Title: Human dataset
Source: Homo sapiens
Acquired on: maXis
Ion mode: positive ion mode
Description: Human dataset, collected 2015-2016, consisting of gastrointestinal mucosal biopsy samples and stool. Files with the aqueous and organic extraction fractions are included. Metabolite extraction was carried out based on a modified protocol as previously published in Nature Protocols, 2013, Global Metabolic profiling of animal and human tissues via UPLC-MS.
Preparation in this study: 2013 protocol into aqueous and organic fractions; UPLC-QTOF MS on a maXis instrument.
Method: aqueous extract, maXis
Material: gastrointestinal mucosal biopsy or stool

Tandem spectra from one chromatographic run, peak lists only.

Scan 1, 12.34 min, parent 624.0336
393.9697: 4 | 475.9925: 4 | 477.9888: 6 | 540.0067: 14 | 558.0135: 5 | 622.0287: 100

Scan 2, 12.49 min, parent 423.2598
158.9981: 63 | 160.9948: 35 | 167.0406: 29 | 170.9988: 46 | 173.0155: 38 | 174.9959: 100 |
185.0144: 50 | 189.0102: 51 | 199.0125: 29 | 341.2060: 49

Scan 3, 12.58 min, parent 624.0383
477.9918: 6 | 540.0077: 13 | 558.0187: 4 | 622.0316: 100

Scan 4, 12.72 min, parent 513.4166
147.1177: 7 | 230.7386: 9 | 266.0936: 7 | 271.0908: 7 | 290.0161: 12 | 301.1428: 9 |
360.0877: 7 | 463.4233: 7 | 511.4055: 7 | 513.4138: 100

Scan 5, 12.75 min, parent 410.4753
154.1775: 10 | 174.0119: 9 | 189.0166: 9 | 194.0702: 9 | 226.0696: 9 | 227.1918: 12 |
242.2832: 15 | 377.2606: 9 | 395.2941: 14 | 410.4796: 100

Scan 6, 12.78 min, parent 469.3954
140.0692: 8 | 145.1054: 7 | 187.0327: 7 | 191.0080: 8 | 191.0520: 7 | 379.2713: 9 |
426.9792: 8 | 467.2392: 7 | 467.5400: 7 | 469.3959: 100

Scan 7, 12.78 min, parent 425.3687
158.9941: 12 | 160.9929: 7 | 170.9992: 11 | 173.0107: 7 | 174.9941: 9 | 177.0086: 8 |
185.0149: 7 | 189.0094: 10 | 343.2015: 8 | 425.3677: 100

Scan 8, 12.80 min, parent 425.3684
136.0680: 7 | 157.0172: 8 | 170.9997: 8 | 173.0127: 7 | 174.9978: 8 | 176.9955: 11 |
184.9929: 7 | 189.0080: 17 | 191.0086: 9 | 425.3669: 100

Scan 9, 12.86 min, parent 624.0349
393.9724: 5 | 475.9957: 5 | 477.9911: 7 | 540.0070: 15 | 558.0185: 5 | 622.0317: 100

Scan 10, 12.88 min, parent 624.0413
393.9747: 4 | 475.9987: 6 | 477.9942: 8 | 540.0115: 18 | 558.0212: 6 | 622.0362: 100

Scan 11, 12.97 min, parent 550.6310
163.0201: 14 | 175.0825: 15 | 227.0558: 13 | 298.3448: 12 | 355.8015: 13 | 394.9708: 12 |
494.0042: 20 | 512.3279: 12 | 548.0547: 17 | 550.6309: 100

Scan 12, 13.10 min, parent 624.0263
477.9861: 7 | 540.0018: 15 | 558.0131: 5 | 622.0248: 100

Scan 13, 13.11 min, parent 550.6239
239.0599: 9 | 252.8371: 9 | 298.3462: 16 | 334.9978: 9 | 341.0753: 9 | 354.1982: 8 |
417.5119: 9 | 505.3140: 10 | 548.5911: 12 | 550.6226: 100

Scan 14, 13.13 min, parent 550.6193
111.1201: 9 | 139.0478: 12 | 174.9145: 13 | 267.2791: 9 | 302.1340: 9 | 310.1645: 10 |
383.3043: 13 | 548.0406: 12 | 548.7599: 9 | 550.6206: 100

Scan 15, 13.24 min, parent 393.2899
121.0275: 23 | 149.0224: 100 | 149.0506: 13 | 150.0217: 22 | 151.0277: 13 | 184.0697: 22 |
187.0325: 13 | 264.2641: 24 | 265.2940: 13 | 313.1700: 13

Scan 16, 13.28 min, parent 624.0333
477.9893: 7 | 540.0051: 14 | 558.0152: 5 | 622.0282: 100

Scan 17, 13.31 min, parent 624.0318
393.9700: 4 | 477.9886: 7 | 540.0050: 13 | 558.0151: 4 | 622.0287: 100

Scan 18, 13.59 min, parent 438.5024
155.0285: 14 | 174.9842: 13 | 193.0548: 41 | 194.0552: 20 | 195.0524: 19 | 210.0457: 19 |
211.0509: 30 | 315.1592: 15 | 436.3734: 15 | 438.5040: 100

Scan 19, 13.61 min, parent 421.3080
112.0531: 8 | 147.0842: 8 | 149.0434: 9 | 309.1786: 10 | 310.1957: 22 | 356.2041: 9 |
360.3126: 8 | 365.2506: 45 | 366.2460: 9 | 421.3055: 100

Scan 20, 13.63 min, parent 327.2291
102.0856: 9 | 123.1207: 8 | 189.1319: 9 | 213.1630: 9 | 241.1739: 13 | 284.2912: 9 |
308.2372: 9 | 325.1766: 9 | 325.2769: 8 | 327.2259: 100

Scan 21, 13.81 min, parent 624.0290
477.9864: 5 | 540.0020: 11 | 558.0124: 5 | 622.0255: 100

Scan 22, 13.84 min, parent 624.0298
477.9854: 6 | 540.0018: 13 | 558.0126: 5 | 622.0248: 100

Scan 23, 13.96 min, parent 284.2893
109.0991: 70 | 133.1027: 66 | 136.0572: 61 | 144.0492: 67 | 159.1180: 65 | 185.1296: 62 |
197.1298: 68 | 229.1599: 60 | 267.2068: 66 | 284.2924: 100

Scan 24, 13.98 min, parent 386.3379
126.9626: 5 | 151.1119: 6 | 164.9980: 6 | 187.1046: 6 | 246.1801: 8 | 303.3029: 8 |
339.1494: 9 | 370.2944: 6 | 371.3191: 10 | 386.3374: 100

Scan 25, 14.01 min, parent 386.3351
139.0288: 12 | 155.1414: 11 | 167.0829: 10 | 176.8728: 10 | 182.1834: 10 | 204.1458: 9 |
328.1986: 10 | 348.2030: 10 | 370.2963: 11 | 386.3369: 100

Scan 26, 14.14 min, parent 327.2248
201.1261: 11 | 239.1442: 11 | 245.8860: 15 | 248.0852: 11 | 256.2699: 16 | 278.1624: 10 |
284.2906: 13 | 311.1684: 14 | 325.2039: 16 | 327.2253: 100

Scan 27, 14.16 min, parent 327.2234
46.9237: 11 | 116.9715: 14 | 124.0791: 13 | 173.8216: 12 | 194.8721: 11 | 245.8703: 11 |
285.1542: 11 | 325.2154: 19 | 325.2657: 13 | 327.2241: 100

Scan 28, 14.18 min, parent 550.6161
140.0615: 6 | 242.9616: 7 | 273.2248: 9 | 278.2782: 7 | 298.3472: 8 | 311.9401: 6 |
475.4087: 7 | 548.3595: 10 | 548.6105: 8 | 550.6188: 100

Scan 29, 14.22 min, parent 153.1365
60.0358: 9 | 93.0419: 10 | 94.9026: 12 | 96.0785: 9 | 96.0941: 11 | 98.0899: 14 |
110.0824: 9 | 111.0920: 15 | 125.1056: 9 | 153.1375: 100

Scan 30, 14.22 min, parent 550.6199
141.0911: 6 | 148.9830: 6 | 227.2068: 6 | 264.2638: 16 | 351.9427: 7 | 379.7064: 6 |
473.2002: 8 | 475.9715: 8 | 548.0454: 8 | 550.6143: 100

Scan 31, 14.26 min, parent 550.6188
139.1193: 10 | 166.1095: 10 | 218.1043: 10 | 237.1434: 11 | 298.3419: 12 | 331.2032: 11 |
373.2459: 14 | 375.1415: 14 | 475.9935: 11 | 550.6195: 100

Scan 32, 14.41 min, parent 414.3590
119.0822: 13 | 151.0228: 11 | 246.0992: 12 | 246.1771: 14 | 250.0313: 11 | 299.1621: 10 |
320.2990: 10 | 327.2222: 10 | 395.2753: 25 | 414.3579: 100

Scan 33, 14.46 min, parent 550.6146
119.0823: 12 | 183.0459: 12 | 189.0266: 12 | 225.0111: 12 | 245.0270: 12 | 332.1420: 11 |
383.1389: 20 | 511.3596: 11 | 548.3310: 14 | 550.6174: 100

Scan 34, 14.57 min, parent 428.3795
165.1038: 12 | 185.0086: 15 | 199.0262: 11 | 234.1814: 11 | 244.9923: 12 | 362.9346: 11 |
384.1581: 12 | 413.3349: 12 | 426.3598: 20 | 428.3764: 100

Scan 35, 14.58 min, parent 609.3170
133.0845: 11 | 136.0544: 8 | 233.0694: 10 | 333.0476: 11 | 354.9510: 9 | 357.3218: 9 |
600.9459: 9 | 606.7388: 8 | 607.3736: 9 | 609.3191: 100

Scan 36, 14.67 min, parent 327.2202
147.0950: 10 | 153.0189: 9 | 175.1243: 10 | 200.1662: 13 | 220.8733: 11 | 248.2323: 10 |
261.9007: 10 | 271.1423: 10 | 325.2056: 19 | 327.2209: 100

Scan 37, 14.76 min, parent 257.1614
102.9512: 11 | 140.0433: 11 | 153.0453: 19 | 167.0591: 38 | 168.0686: 32 | 181.1700: 24 |
182.1746: 12 | 185.9940: 15 | 239.1531: 100 | 240.1500: 21

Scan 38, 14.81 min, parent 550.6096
109.1072: 14 | 146.9912: 12 | 218.1636: 14 | 233.0842: 13 | 236.1319: 12 | 236.2357: 10 |
287.9196: 12 | 298.3294: 14 | 325.2090: 11 | 550.6101: 100

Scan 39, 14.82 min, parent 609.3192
313.2785: 10 | 318.8726: 11 | 337.1588: 10 | 343.2116: 10 | 399.1365: 12 | 409.2266: 11 |
428.1339: 9 | 545.1841: 10 | 606.8710: 10 | 609.3184: 100

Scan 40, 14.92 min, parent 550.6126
144.0893: 10 | 199.9660: 10 | 259.1088: 12 | 299.3390: 10 | 333.0101: 10 | 343.2293: 10 |
381.1472: 16 | 426.2308: 11 | 435.2321: 10 | 550.6073: 100

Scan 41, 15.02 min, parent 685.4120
243.2306: 5 | 419.2424: 7 | 481.2834: 5 | 497.2517: 5 | 552.3304: 5 | 569.2947: 5 |
663.6010: 5 | 665.4456: 5 | 683.3364: 6 | 685.4122: 100

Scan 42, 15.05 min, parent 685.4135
224.9711: 9 | 343.2183: 17 | 361.1520: 9 | 369.1702: 9 | 481.2354: 10 | 515.1981: 9 |
515.8434: 8 | 562.2594: 9 | 682.4741: 13 | 685.4147: 100

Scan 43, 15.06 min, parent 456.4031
173.0650: 12 | 204.0199: 11 | 232.1288: 10 | 246.1845: 11 | 251.0518: 10 | 343.2235: 10 |
344.2796: 11 | 349.1875: 11 | 454.3061: 10 | 456.4063: 100

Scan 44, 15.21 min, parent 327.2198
131.9994: 12 | 139.9559: 11 | 142.9606: 11 | 149.0368: 16 | 177.0864: 13 | 197.0089: 12 |
200.9927: 12 | 230.8635: 13 | 250.0828: 12 | 327.2186: 100

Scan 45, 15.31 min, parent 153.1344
51.0757: 11 | 53.0318: 8 | 96.0780: 18 | 98.0789: 8 | 107.0285: 8 | 111.0875: 15 |
125.1018: 11 | 137.1322: 8 | 151.0043: 7 | 153.1337: 100

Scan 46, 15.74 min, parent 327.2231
116.0496: 10 | 231.8772: 11 | 239.1613: 12 | 245.9379: 10 | 281.1785: 10 | 285.1733: 11 |
299.3425: 11 | 309.2346: 11 | 311.1917: 11 | 327.2219: 100

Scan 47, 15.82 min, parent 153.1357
96.0785: 10 | 98.0819: 6 | 98.0999: 6 | 109.8824: 7 | 111.0891: 9 | 113.0999: 6 |
125.1005: 9 | 136.1001: 5 | 138.0573: 6 | 153.1369: 100

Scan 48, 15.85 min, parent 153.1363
58.0277: 5 | 96.0795: 6 | 98.0772: 6 | 111.0887: 11 | 122.0958: 6 | 123.0928: 7 |
124.0940: 5 | 137.1039: 6 | 138.1141: 7 | 153.1368: 100

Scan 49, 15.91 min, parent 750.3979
161.0137: 12 | 197.0154: 11 | 289.0894: 10 | 335.0565: 13 | 396.9187: 10 | 693.3356: 12 |
709.3673: 100 | 710.3712: 51 | 711.3720: 63 | 712.3829: 22

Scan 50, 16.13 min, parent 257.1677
116.1448: 8 | 119.9566: 9 | 120.0873: 9 | 153.0529: 14 | 167.0611: 33 | 170.0656: 8 |
181.1718: 12 | 239.1582: 100 | 240.1555: 42 | 241.1601: 10

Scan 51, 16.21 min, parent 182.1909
97.9500: 9 | 100.1131: 9 | 105.0747: 9 | 122.0648: 8 | 131.0639: 9 | 139.1220: 8 |
141.1457: 10 | 151.1236: 9 | 152.1051: 10 | 182.1907: 100

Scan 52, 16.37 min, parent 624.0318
477.9900: 7 | 540.0057: 16 | 558.0131: 5 | 622.0291: 100

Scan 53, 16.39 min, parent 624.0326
477.9887: 6 | 540.0060: 12 | 558.0173: 5 | 622.0290: 100

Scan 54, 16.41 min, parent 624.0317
393.9713: 5 | 475.9933: 5 | 477.9878: 6 | 540.0052: 14 | 558.0155: 6 | 622.0305: 100

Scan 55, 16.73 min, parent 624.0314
477.9876: 5 | 540.0038: 10 | 558.0146: 4 | 622.0285: 100

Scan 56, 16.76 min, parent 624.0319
477.9893: 5 | 540.0043: 11 | 558.0156: 4 | 622.0287: 100

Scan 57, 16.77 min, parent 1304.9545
622.0248: 15 | 683.9423: 22 | 685.9539: 15 | 701.9571: 100 | 702.0685: 12 | 702.9617: 15 |
703.9634: 50 | 711.9457: 21 | 889.9247: 10 | 1304.9668: 13

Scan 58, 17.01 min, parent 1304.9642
683.9445: 14 | 685.9362: 7 | 701.9581: 100 | 702.9581: 11 | 703.9594: 28 | 704.9680: 5 |
711.9436: 12 | 713.9417: 9 | 724.9664: 6 | 1304.9637: 9
